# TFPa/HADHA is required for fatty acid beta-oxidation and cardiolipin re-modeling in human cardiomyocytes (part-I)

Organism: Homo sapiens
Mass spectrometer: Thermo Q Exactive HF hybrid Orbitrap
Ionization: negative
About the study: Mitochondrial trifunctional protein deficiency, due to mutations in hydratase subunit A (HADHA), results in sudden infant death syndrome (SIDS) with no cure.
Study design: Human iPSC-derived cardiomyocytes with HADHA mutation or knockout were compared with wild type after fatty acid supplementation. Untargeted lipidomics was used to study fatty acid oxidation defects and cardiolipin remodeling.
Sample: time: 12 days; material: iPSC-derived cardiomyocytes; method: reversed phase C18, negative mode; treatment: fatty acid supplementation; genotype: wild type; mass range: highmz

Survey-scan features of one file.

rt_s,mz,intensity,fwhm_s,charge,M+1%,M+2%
370,1581.0868,3.9e4,5,1,62,-
370,1490.3390,3.3e4,4,1,102,53
370,1671.0889,2.8e4,5,-,-,-
370,1479.9848,2.3e4,42,-,-,-
370,1281.0887,2.0e4,3,1,45,-
370,1499.3497,2.0e4,3,-,-,-
370,1679.0945,1.7e4,4,-,-,-
370,1578.2129,1.7e4,3,1,59,-
370,1573.1176,1.7e4,2,-,-,-
370,1529.1134,1.1e5,5,-,-,-
370,1596.0913,8.5e4,5,1,85,42
370,1337.1065,7.3e4,3,1,50,19
370,1460.1071,6.4e4,4,-,-,-
370,1489.8934,2.7e4,3,1,90,-
370,1535.1024,2.4e4,6,-,-,-
370,1489.1155,1.7e4,3,-,-,-
371,1392.0954,7.0e4,4,1,53,24
371,1584.2027,4.0e4,5,1,106,-
371,1510.1140,2.4e4,4,1,89,-
371,1570.0487,2.3e4,3,-,-,-
371,1399.0956,1.8e4,6,1,120,-
371,1462.1123,3.7e4,3,1,67,-
371,1280.0861,1.8e4,3,-,-,-
371,1336.1021,8.7e4,2,-,-,-
371,1502.1897,8.2e4,2,1,47,-
371,1595.1041,7.6e4,4,-,-,-
371,1344.1180,7.1e4,3,1,95,50
371,1509.1877,6.8e4,3,-,-,-
371,1580.0829,5.3e4,5,-,-,-
371,1575.1984,3.4e4,4,-,-,-
371,1294.1038,3.1e4,3,1,110,-
371,1279.9975,1.7e4,22,-,-,-
371,1391.0915,6.0e4,5,-,-,-
371,1672.0965,1.7e4,5,-,-,-
373,1566.1487,1.2e5,2,-,-,-
373,1339.8631,7.9e4,5,1,27,-
373,1358.8449,4.3e4,4,-,-,-
373,1543.1252,4.1e4,3,-,-,-
373,1586.1137,2.1e4,2,-,-,-
373,1610.1099,1.8e4,4,-,-,-
